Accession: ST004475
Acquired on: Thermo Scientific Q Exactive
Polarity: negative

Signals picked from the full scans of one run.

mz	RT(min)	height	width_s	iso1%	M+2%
321.087	7.72	6.1e4	54	-	-
181.135	7.74	4.6e4	102	-	-
140.963	7.76	3.5e5	5	-	-
165.038	7.76	1.6e5	105	-	-
328.058	7.77	1.5e5	48	-	-
350.040	7.77	5.0e4	20	-	-
176.984	7.78	3.6e4	52	-	-
83.001	7.80	4.2e4	10	-	-
216.830	7.82	1.5e5	93	-	-
132.966	7.82	1.4e5	9	-	-
118.994	7.82	4.3e4	6	-	-
308.072	7.83	5.5e4	27	-	-
203.869	7.83	4.2e4	79	-	-
270.942	7.85	6.7e4	44	-	-
140.963	7.86	3.6e5	9	5	-
243.010	7.87	1.8e5	566	-	-
144.975	7.87	3.6e4	51	-	-
88.040	7.88	7.7e4	36	-	-
122.025	7.88	6.0e4	7	-	-
141.070	7.89	3.5e5	4	5	-
123.946	7.89	1.4e5	9	-	-
125.945	7.89	1.1e5	9	-	-
286.974	7.89	5.7e4	51	-	-
249.966	7.89	4.5e4	23	-	-
248.819	7.91	4.1e4	67	-	-
123.858	7.92	1.4e5	3	-	-
83.001	7.92	5.1e4	7	-	-
247.971	7.93	1.1e5	25	-	-
141.071	7.94	3.1e5	5	-	-
133.064	7.94	8.9e4	14	-	-
142.051	7.95	4.0e4	33	-	-
140.964	7.96	3.0e5	3	-	-
123.859	7.96	1.2e5	13	-	-
125.855	7.96	9.5e4	13	-	-
204.971	7.97	1.5e5	76	-	-
112.041	7.97	1.2e5	46	-	-
145.971	7.97	3.8e4	45	-	-
182.043	7.98	5.4e4	10	-	-
188.939	7.98	4.9e4	44	-	-
148.904	8.00	5.8e4	57	-	-
228.932	8.01	9.2e4	47	-	-
140.963	8.03	2.2e5	4	-	-
294.904	8.04	3.7e4	45	-	-
207.945	8.04	3.2e4	38	-	-
126.056	8.06	1.4e5	405	-	-
122.025	8.07	6.0e4	8	-	-
158.072	8.09	4.2e4	162	-	-
83.001	8.09	3.4e4	8	-	-
162.960	8.10	1.3e5	47	-	-
141.071	8.11	3.6e5	11	-	-
125.945	8.11	1.2e5	36	-	-
147.912	8.11	3.1e4	75	-	-
141.070	8.13	3.3e5	3	-	-
132.965	8.15	6.0e4	8	-	-
83.001	8.15	5.6e4	67	-	-
169.850	8.16	1.6e5	125	-	-
159.869	8.16	1.1e5	84	-	-
182.921	8.16	1.0e5	8	-	-
345.016	8.16	3.2e4	50	-	-
141.071	8.17	3.5e5	5	-	-
246.981	8.17	1.4e5	50	-	-
250.818	8.17	4.3e4	63	-	-
218.828	8.17	3.5e4	93	-	-
310.935	8.17	3.2e4	48	-	-
133.064	8.19	5.7e4	13	-	-
141.070	8.20	3.5e5	5	-	-
167.851	8.21	1.1e5	116	-	-
172.961	8.21	5.7e4	124	-	-
122.033	8.22	2.0e5	133	-	-
242.176	8.23	7.1e4	124	-	-
182.922	8.24	1.0e5	12	-	-
83.049	8.25	5.7e4	36	-	-
247.093	8.25	3.2e4	11	-	-
119.077	8.26	4.7e4	17	-	-
122.025	8.27	5.5e4	11	-	-
171.848	8.27	5.2e4	110	-	-
273.134	8.27	3.9e4	167	-	-
413.123	8.28	8.8e4	5	-	-
277.129	8.28	7.0e4	63	-	-
206.058	8.28	6.3e4	4	-	-
305.023	8.28	5.4e4	85	-	-
132.966	8.28	5.3e4	18	-	-
403.556	8.29	2.5e5	6	28	-
291.145	8.29	4.1e4	89	-	-
141.071	8.30	3.4e5	5	-	-
304.115	8.30	1.0e5	8	-	-
83.001	8.30	5.3e4	10	-	-
219.562	8.33	3.1e4	4	-	-
228.799	8.34	5.8e4	101	-	-
245.103	8.34	5.5e4	70	-	-
382.550	8.34	5.1e4	5	-	-
120.987	8.34	3.5e4	174	-	-
231.087	8.35	6.0e4	175	-	-
122.033	8.36	1.9e5	7	13	-
203.067	8.37	3.5e4	10	-	-
100.004	8.38	6.0e4	114	-	-
282.948	8.40	7.2e4	14	-	-
98.964	8.40	6.3e4	8	-	-
140.962	8.40	4.9e4	4	-	-
118.994	8.40	4.5e4	8	-	-
83.001	8.40	4.1e4	7	-	-
98.956	8.41	3.4e5	7	-	-
200.945	8.41	2.2e5	10	-	-
178.963	8.41	1.5e5	8	-	-
260.873	8.41	6.2e4	5	-	-
238.891	8.41	6.1e4	5	-	-
97.960	8.41	5.3e4	7	-	-
158.935	8.41	3.5e4	8	-	-
118.942	8.42	1.2e5	8	-	-
216.909	8.42	9.8e4	5	-	-
227.794	8.42	9.8e4	73	-	-
194.927	8.42	4.5e4	5	-	-
95.952	8.42	4.1e4	21	-	-
181.938	8.42	3.6e4	14	-	-
264.899	8.42	3.1e4	8	-	-
240.938	8.43	3.2e4	11	-	-
141.071	8.45	3.6e5	4	-	-
83.050	8.45	4.7e4	11	-	-
119.077	8.46	5.3e4	36	-	-
105.955	8.47	2.0e5	7	-	-
226.801	8.48	1.9e5	103	-	-
189.052	8.48	4.6e4	7	-	-
125.945	8.49	1.2e5	10	-	-
123.946	8.50	1.6e5	21	-	-
110.985	8.50	1.1e5	12	-	-
123.858	8.53	1.5e5	9	-	-
125.854	8.53	1.2e5	9	-	-
78.959	8.53	9.3e4	20	-	-
141.071	8.55	3.3e5	5	-	-
126.903	8.55	5.1e4	136	-	-
140.964	8.56	2.9e5	4	-	-
179.038	8.56	2.3e5	130	-	-
121.073	8.56	3.0e4	46	-	-
123.947	8.57	1.4e5	4	-	-
119.076	8.57	5.6e4	10	-	-
141.070	8.58	3.6e5	5	-	-
128.045	8.58	3.5e4	87	-	-
123.946	8.60	1.3e5	8	-	-
346.056	8.62	2.7e5	8	-	-
202.026	8.62	4.3e4	46	-	-
235.979	8.62	3.4e4	47	-	-
302.534	8.63	8.9e4	7	-	-
219.562	8.63	5.5e4	7	-	-
628.056	8.63	4.7e4	8	-	-
606.074	8.65	3.2e5	7	18	-
383.052	8.66	1.1e5	8	-	-
168.991	8.66	3.7e4	7	-	-
256.996	8.67	4.4e4	47	-	-
140.963	8.68	3.6e5	21	-	-
123.858	8.68	1.5e5	8	-	-
174.016	8.69	8.4e4	9	-	-
92.034	8.69	3.0e4	64	-	-
123.947	8.70	1.1e5	5	-	-
125.946	8.70	8.1e4	5	-	-
119.077	8.70	4.5e4	5	-	-
83.050	8.70	3.5e4	14	-	-
127.015	8.70	3.1e4	121	-	-
333.059	8.72	3.3e5	8	10	-
217.072	8.73	5.8e4	7	-	-
105.936	8.73	3.3e4	177	-	-
540.053	8.74	1.8e5	10	18	-
684.084	8.74	4.3e4	10	-	-
134.866	8.75	2.9e5	62	-	-
744.105	8.75	4.6e4	11	-	-
105.038	8.75	3.9e4	68	-	-
156.999	8.78	4.3e4	10	-	-
141.071	8.79	1.7e5	4	-	-
105.955	8.80	2.2e5	20	-	-
337.001	8.80	5.3e4	10	-	-
124.899	8.80	5.1e4	108	-	-
142.925	8.83	4.5e4	14	-	-
159.939	8.84	2.4e5	16	-	-
182.922	8.84	9.7e4	7	-	-
299.006	8.84	8.2e4	51	-	-
203.023	8.84	5.4e4	48	-	-
123.858	8.86	1.4e5	14	-	-
125.855	8.86	1.1e5	22	-	-
118.993	8.86	6.3e4	31	-	-
151.026	8.86	5.8e4	41	-	-
613.140	8.88	6.7e4	5	-	-
161.936	8.88	6.0e4	17	-	-
174.992	8.89	2.9e5	59	-	-
105.955	8.89	2.4e5	6	-	-
270.003	8.89	2.4e5	49	8	37
182.921	8.89	9.9e4	4	-	-
124.984	8.89	4.9e4	104	-	-
323.029	8.89	4.8e4	11	-	-
219.007	8.89	3.3e4	51	-	-
220.996	8.90	5.2e4	52	-	-
156.945	8.90	4.1e4	17	-	-
217.108	8.90	3.9e4	50	-	-
141.070	8.91	3.1e5	7	-	-
123.946	8.91	1.3e5	14	-	-
119.076	8.91	5.6e4	11	-	-
125.945	8.92	1.1e5	13	-	-
118.927	8.92	3.6e4	21	-	-
85.029	8.93	2.5e5	14	-	-
111.009	8.93	1.2e5	8	-	-
92.025	8.93	7.0e4	54	-	-
249.840	8.94	9.7e4	77	-	-
141.071	8.95	2.4e5	6	-	-
123.859	8.95	1.1e5	2	-	-
182.921	8.95	9.2e4	5	-	-
141.921	8.95	4.2e4	17	-	-
83.001	8.95	3.6e4	3	-	-
245.845	8.96	3.0e5	63	-	-
105.955	8.96	2.8e5	8	-	-
100.926	8.96	9.4e4	20	-	-
144.916	8.96	9.1e4	18	-	-
587.029	8.96	7.7e4	9	-	-
132.982	8.96	6.2e4	41	-	-
240.876	8.96	5.8e4	24	-	-
247.843	8.97	3.0e5	65	-	-
187.905	8.97	1.1e5	19	-	-
97.931	8.98	5.1e4	19	-	-
125.854	8.99	1.0e5	5	-	-
90.971	8.99	3.4e4	17	-	-
236.879	9.00	3.1e5	25	-	-
165.019	9.00	2.1e5	11	10	-
156.998	9.00	4.6e4	9	-	-
238.877	9.01	2.6e5	25	-	-
248.848	9.01	3.8e4	11	-	-
204.971	9.02	1.1e5	23	-	-
179.919	9.02	1.0e5	22	-	-
205.072	9.03	1.1e5	11	-	-
154.062	9.04	1.1e5	51	-	-
140.964	9.05	1.9e5	7	-	-
175.061	9.05	1.1e5	64	-	-
203.056	9.05	6.4e4	41	-	-
205.867	9.05	3.1e4	41	-	-
161.046	9.06	2.9e5	11	-	-
83.049	9.06	4.0e4	16	-	-
189.040	9.08	7.0e4	21	-	-
119.077	9.08	4.8e4	20	-	-
131.035	9.09	2.8e5	10	-	-
115.004	9.10	2.4e5	16	-	-
179.038	9.10	2.3e5	5	7	-
191.056	9.10	7.6e4	18	-	-
217.836	9.11	2.3e5	127	-	-
98.972	9.11	1.9e5	15	-	-
304.061	9.11	6.9e4	8	-	-
319.089	9.11	4.0e4	5	-	-
198.954	9.11	3.9e4	34	-	-
123.027	9.12	2.1e5	30	-	-
96.976	9.12	1.1e5	27	-	-
297.107	9.12	5.4e4	8	-	-
122.031	9.14	6.1e4	26	-	-
177.040	9.15	7.5e4	21	-	-
175.025	9.16	8.7e4	18	-	-
141.071	9.21	2.3e5	20	-	-
448.004	9.21	4.7e4	10	-	-
205.035	9.22	4.0e4	17	-	-
166.975	9.23	3.0e5	8	-	-
259.022	9.23	5.0e4	11	-	-
140.964	9.25	2.1e5	10	-	-
169.985	9.25	4.4e4	8	-	-
179.038	9.27	2.7e5	34	-	-
505.979	9.29	2.0e5	5	12	-
527.960	9.29	3.1e4	6	-	-
106.041	9.30	1.6e5	67	-	-
252.988	9.30	6.0e4	5	-	-
156.999	9.33	5.5e4	28	-	-
338.067	9.34	4.5e4	7	-	-
150.948	9.34	3.1e4	71	-	-
425.081	9.35	3.4e4	22	-	-
123.858	9.36	1.0e5	12	-	-
125.855	9.36	7.9e4	12	-	-
162.893	9.36	6.5e4	15	-	-
159.894	9.38	3.9e4	12	-	-
140.964	9.39	2.0e5	3	-	-
410.563	9.40	8.2e4	7	30	-
89.941	9.40	3.2e4	31	-	-
160.893	9.42	4.1e4	13	-	-
156.895	9.43	3.5e4	13	-	-
182.922	9.44	1.1e5	14	-	-
138.860	9.45	5.0e4	24	-	-
269.889	9.45	4.0e4	21	-	-
95.980	9.45	3.6e4	77	-	-
105.955	9.46	3.0e5	26	-	-
118.994	9.46	5.1e4	24	-	-
282.958	9.46	5.1e4	5	-	-
83.001	9.46	4.4e4	19	-	-
121.032	9.47	7.9e4	21	-	-
181.917	9.47	4.9e4	27	-	-
271.888	9.47	3.5e4	24	-	-
148.950	9.48	6.3e4	82	-	-
119.077	9.48	4.6e4	10	-	-
260.976	9.49	7.2e4	7	-	-
298.932	9.49	6.3e4	7	-	-
181.947	9.49	4.1e4	5	-	-
105.955	9.51	2.9e5	6	-	-
173.009	9.51	7.4e4	13	-	-
121.039	9.51	5.1e4	90	-	-
265.043	9.51	4.0e4	8	-	-
238.910	9.51	3.2e4	4	-	-
217.016	9.52	1.5e5	5	-	-
336.887	9.52	1.0e5	6	-	-
125.945	9.52	6.2e4	5	-	-
216.020	9.52	4.2e4	5	-	-
456.846	9.52	3.2e4	6	-	-
184.986	9.53	3.2e5	16	-	-
194.906	9.53	9.8e4	6	-	-
123.947	9.53	9.5e4	7	-	-
337.040	9.53	7.0e4	4	-	-
294.993	9.53	6.9e4	4	-	-
161.914	9.54	6.3e4	12	-	-
161.009	9.54	3.2e4	20	-	-
171.911	9.55	5.7e4	8	-	-
115.921	9.56	6.2e4	10	-	-
216.854	9.56	5.3e4	8	-	-
174.988	9.56	3.3e4	5	-	-
190.936	9.56	3.3e4	4	-	-
266.900	9.57	1.1e5	5	-	-
118.927	9.57	7.2e4	12	-	-
142.925	9.57	5.0e4	13	-	-
284.911	9.57	7.6e4	8	-	-
196.886	9.57	7.5e4	9	-	-
156.945	9.57	5.0e4	14	-	-
78.937	9.58	1.5e5	4	-	-
289.115	9.58	5.5e4	9	-	-
123.036	9.58	3.2e4	26	-	-
105.955	9.59	2.6e5	6	-	-
296.820	9.59	1.5e5	8	25	-
123.946	9.59	1.0e5	8	-	-
98.956	9.59	6.7e4	16	-	-
119.076	9.59	5.7e4	17	-	-
162.931	9.59	3.6e4	15	-	-
314.905	9.60	3.2e5	37	-	-
134.895	9.60	2.8e5	13	-	-
117.929	9.60	2.6e5	13	9	-
159.965	9.60	2.5e5	14	-	-
194.900	9.60	2.3e5	13	-	-
178.884	9.60	2.2e5	12	-	-
412.882	9.60	2.0e5	34	-	-
158.925	9.60	1.9e5	5	-	-
136.892	9.60	8.6e4	12	-	-
138.980	9.60	6.4e4	21	-	-
186.965	9.60	4.2e4	24	-	-
124.040	9.60	4.0e4	12	-	-
86.025	9.60	4.0e4	6	-	-
226.830	9.60	3.5e4	10	-	-
132.946	9.60	3.4e4	3	-	-
114.934	9.61	1.3e5	13	-	-
198.893	9.61	1.2e5	11	-	-
219.012	9.61	5.6e4	15	-	-
187.996	9.61	5.2e4	12	-	-
630.818	9.61	3.4e4	20	-	-
161.936	9.62	7.4e4	14	-	-
294.872	9.62	4.3e4	8	-	-
644.907	9.62	3.1e4	18	-	-
390.900	9.63	2.5e5	16	-	-
123.858	9.63	9.8e4	3	-	-
510.859	9.63	8.8e4	26	-	-
184.002	9.63	8.1e4	16	-	-
196.806	9.63	4.6e4	9	-	-
174.988	9.63	4.1e4	5	-	-
139.980	9.63	3.2e4	28	-	-
744.084	9.64	3.1e5	6	21	-
159.939	9.64	2.4e5	15	-	-
198.918	9.64	1.6e5	41	-	-
141.071	9.64	1.4e5	4	-	-
387.551	9.64	8.5e4	12	36	-
294.928	9.64	4.1e4	14	-	-
604.069	9.64	3.4e4	6	-	-
496.863	9.64	3.1e4	15	-	-
403.998	9.65	3.3e4	13	-	-
202.932	9.66	3.6e4	22	-	-
174.947	9.67	3.3e5	53	-	-
158.925	9.67	2.6e5	15	-	-
195.033	9.67	6.5e4	10	-	-
420.527	9.67	5.0e4	5	-	-
121.039	9.67	4.6e4	20	-	-
608.836	9.67	4.2e4	13	-	-
601.009	9.67	4.1e4	6	-	-
323.029	9.67	3.5e4	6	-	-
113.025	9.68	1.4e5	12	-	-
140.977	9.68	1.3e5	25	-	-
97.974	9.68	1.0e5	26	-	-
105.955	9.69	2.2e5	5	-	-
80.963	9.69	1.6e5	25	-	-
289.512	9.69	1.2e5	6	26	-
296.982	9.69	1.1e5	20	-	-
196.951	9.69	1.1e5	19	-	-
175.025	9.69	8.7e4	6	-	-
488.877	9.69	7.5e4	15	-	-
300.001	9.69	4.4e4	5	-	-
232.902	9.69	3.6e4	26	-	-
586.854	9.69	3.4e4	12	-	-
173.956	9.70	3.1e5	63	-	-
78.936	9.70	2.6e5	6	-	-
194.859	9.70	6.4e4	6	-	-
295.986	9.71	3.7e4	18	-	-
265.042	9.74	1.4e5	8	-	-
398.886	9.74	4.4e4	15	-	-
252.491	9.75	2.0e5	12	-	-
259.022	9.75	1.1e5	8	17	-
262.032	9.75	4.7e4	7	-	-
198.983	9.75	3.9e4	28	-	-
78.982	9.76	2.0e5	8	-	-
603.965	9.76	1.6e5	11	13	-
